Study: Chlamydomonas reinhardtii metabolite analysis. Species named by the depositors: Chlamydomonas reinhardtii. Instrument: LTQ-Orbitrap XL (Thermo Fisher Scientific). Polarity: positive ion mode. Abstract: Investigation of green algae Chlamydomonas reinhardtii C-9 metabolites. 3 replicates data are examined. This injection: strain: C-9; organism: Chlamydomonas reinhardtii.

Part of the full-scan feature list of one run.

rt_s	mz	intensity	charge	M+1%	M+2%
1819	1118.865	1.3e5	-	-	-
1819	562.943	7.5e4	3	104	-
1819	1147.903	4.6e4	-	-	-
1819	176.013	3.8e4	-	-	-
1819	1148.126	3.2e4	-	-	-
1823	895.494	1.7e5	-	-	-
1823	842.786	6.6e4	-	-	-
1823	396.231	5.7e4	3	102	-
1823	745.745	5.1e4	3	137	-
1823	435.167	4.6e4	-	-	-
1823	558.249	4.3e4	-	-	-
1823	1529.536	4.1e4	-	-	-
1823	154.990	3.7e4	-	-	-
1823	215.056	3.4e4	-	-	-
1823	745.577	3.0e4	-	-	-
1823	534.498	3.0e4	-	-	-
1826	886.483	1.6e5	-	-	-
1826	886.684	1.4e5	-	-	-
1826	1117.862	7.3e4	-	-	-
1826	931.861	5.4e4	2	73	-
1826	746.246	5.3e4	-	-	-
1826	185.735	4.3e4	-	-	-
1826	934.107	4.0e4	3	104	-
1829	217.998	6.7e4	-	-	-
1829	278.099	6.6e4	-	-	-
1829	1490.816	4.9e4	-	-	-
1829	1490.482	4.8e4	-	-	-
1829	1491.151	4.5e4	-	-	-
1829	194.117	4.3e4	-	-	-
1832	1118.114	1.5e5	1	50	-
1832	204.967	1.3e5	-	-	-
1832	886.884	1.1e5	-	-	-
1832	200.996	1.0e5	-	-	-
1832	176.972	7.2e4	-	-	-
1832	1066.286	7.1e4	-	-	-
1832	1862.714	5.6e4	1	82	-
1832	207.159	4.9e4	-	-	-
1832	240.180	4.4e4	-	-	-
1832	266.232	4.4e4	-	-	-
1832	1148.760	4.0e4	-	-	-
1832	308.090	3.8e4	-	-	-
1832	1107.351	3.1e4	-	-	-
1832	224.186	2.9e4	-	-	-
1835	886.283	1.6e5	-	-	-
1835	197.099	1.3e5	-	-	-
1835	195.070	1.2e5	-	-	-
1835	185.067	1.2e5	-	-	-
1835	1107.853	1.1e5	2	71	-
1835	1107.602	8.1e4	2	103	-
1835	397.132	6.7e4	-	-	-
1835	886.082	6.3e4	-	-	-
1835	887.085	6.3e4	-	-	-
1835	810.941	4.7e4	-	-	-
1835	1291.016	4.2e4	-	-	-
1835	200.068	3.7e4	-	-	-
1835	1476.801	3.7e4	-	-	-
1838	199.571	4.5e4	-	-	-
1838	899.487	3.1e4	-	-	-
1838	235.192	2.9e4	-	-	-
1841	559.252	1.6e5	3	92	-
1841	185.983	1.3e5	-	-	-
1841	290.075	6.9e4	-	-	-
1841	189.980	6.5e4	-	-	-
1841	199.131	5.4e4	-	-	-
1841	891.277	3.1e4	-	-	-
1844	257.939	1.3e5	-	-	-
1844	188.978	1.2e5	-	-	-
1844	180.990	7.7e4	-	-	-
1844	298.966	6.4e4	-	-	-
1844	226.012	5.5e4	-	-	-
1844	560.252	4.5e4	-	-	-
1844	749.573	2.9e4	-	-	-
1846	296.965	1.2e5	-	-	-
1846	183.988	6.5e4	-	-	-
1846	766.210	5.1e4	2	56	-
1846	749.740	4.0e4	-	-	-
1846	191.978	3.9e4	-	-	-
1846	172.956	3.8e4	-	-	-
1846	619.326	3.1e4	-	-	-
1849	585.929	1.4e5	3	105	-
1849	311.970	1.2e5	-	-	-
1849	1477.494	1.1e5	1	57	-
1849	240.017	1.1e5	-	-	-
1849	241.014	9.9e4	-	-	-
1849	309.974	7.2e4	-	-	-
1849	523.150	6.5e4	3	87	-
1849	313.968	5.7e4	-	-	-
1849	182.962	4.8e4	-	-	-
1849	608.921	4.7e4	-	-	-
1849	215.993	4.4e4	-	-	-
1849	269.011	3.9e4	-	-	-
1849	1169.671	3.4e4	1	103	-
1849	899.887	3.0e4	-	-	-
1852	272.942	1.8e5	-	-	-
1852	197.041	1.5e5	-	-	-
1852	784.223	1.4e5	2	109	-
1852	248.157	1.1e5	2	39	-
1852	549.604	9.6e4	-	-	-
1852	570.928	8.7e4	3	75	-
1852	337.969	8.0e4	1	37	45
1852	170.066	6.2e4	-	-	-
1852	183.518	4.8e4	-	-	-
1852	239.966	4.7e4	-	-	-
1852	171.050	3.9e4	-	-	-
1852	1294.263	3.4e4	-	-	-
1852	423.955	3.4e4	-	-	-
1852	285.024	3.0e4	-	-	-
1852	316.987	2.9e4	-	-	-
1855	161.029	1.3e5	-	-	-
1855	152.033	1.2e5	-	-	-
1855	151.031	9.7e4	-	-	-
1855	151.029	8.3e4	-	-	-
1855	156.014	8.1e4	-	-	-
1855	770.748	7.7e4	2	94	-
1855	1148.125	6.1e4	-	-	-
1855	416.946	5.7e4	-	-	-
1855	174.512	5.4e4	-	-	-
1855	268.014	5.4e4	-	-	-
1855	1108.354	5.1e4	-	-	-
1855	416.695	4.4e4	-	-	-
1855	192.094	4.0e4	-	-	-
1855	151.026	3.9e4	-	-	-
1855	890.877	3.7e4	-	-	-
1855	231.108	3.7e4	-	-	-
1855	555.256	3.6e4	-	-	-
1858	844.904	1.5e5	-	-	-
1858	197.990	7.6e4	-	-	-
1858	899.086	4.9e4	-	-	-
1858	570.210	4.6e4	3	57	-
1858	1148.240	4.6e4	-	-	-
1858	605.329	4.2e4	-	-	-
1858	216.000	3.9e4	-	-	-
1858	312.970	3.8e4	-	-	-
1858	151.049	3.1e4	-	-	-
1858	188.986	2.9e4	-	-	-
1860	187.056	1.5e5	-	-	-
1860	170.049	1.2e5	-	-	-
1860	283.026	1.1e5	1	28	-
1860	854.811	6.3e4	-	-	-
1860	210.072	4.8e4	-	-	-
1860	745.912	4.6e4	-	-	-
1860	742.732	4.1e4	-	-	-
1860	244.947	3.7e4	-	-	-
1860	887.285	3.5e4	-	-	-
1863	432.627	1.7e5	2	45	-
1863	891.078	4.5e4	-	-	-
1863	165.513	4.0e4	-	-	-
1866	151.040	8.7e4	-	-	-
1868	235.184	1.1e5	-	-	-
1868	235.186	6.7e4	-	-	-
1868	217.989	5.7e4	-	-	-
1868	412.454	5.2e4	-	-	-
1868	810.388	4.4e4	-	-	-
1868	378.046	3.9e4	-	-	-
1868	890.677	3.3e4	-	-	-
1868	169.049	3.0e4	-	-	-
1871	151.041	7.1e4	-	-	-
1871	577.262	5.8e4	3	60	-
1871	319.190	5.3e4	-	-	-
1871	257.027	3.9e4	-	-	-
1871	901.393	3.8e4	-	-	-
1871	605.830	3.1e4	-	-	-
1874	844.402	1.3e5	1	59	-
1874	164.092	9.3e4	-	-	-
1874	570.593	7.8e4	1	50	-
1874	304.960	7.3e4	-	-	-
1874	1291.893	4.7e4	-	-	-
1874	306.956	4.2e4	-	-	-
1874	291.976	3.2e4	-	-	-
1874	151.045	3.1e4	-	-	-
1876	263.933	7.6e4	-	-	-
1876	845.904	5.0e4	-	-	-
1876	265.930	4.7e4	-	-	-
1879	755.743	7.5e4	2	66	-
1879	207.985	7.0e4	-	-	-
1879	151.044	3.3e4	-	-	-
1882	235.175	8.0e4	-	-	-
1882	810.439	5.4e4	-	-	-
1882	534.936	5.2e4	-	-	-
1882	609.258	4.9e4	-	-	-
1882	857.282	4.9e4	1	52	-
1882	816.408	4.3e4	-	-	-
1882	427.156	3.9e4	-	-	-
1882	1294.263	3.7e4	-	-	-
1882	609.301	3.3e4	-	-	-
1882	248.659	3.1e4	-	-	-
1882	376.026	2.9e4	-	-	-
1885	194.975	1.6e5	-	-	-
1885	150.076	5.2e4	-	-	-
1885	816.659	3.0e4	-	-	-
1887	151.950	1.2e5	-	-	-
1887	153.948	7.9e4	-	-	-
1887	161.980	4.2e4	-	-	-
1890	810.377	4.2e4	-	-	-
1893	151.039	1.0e5	-	-	-
1893	416.946	4.9e4	-	-	-
1893	151.042	4.8e4	-	-	-
1896	203.007	3.5e4	-	-	-
1896	1294.138	3.4e4	-	-	-
1898	378.043	6.3e4	-	-	-
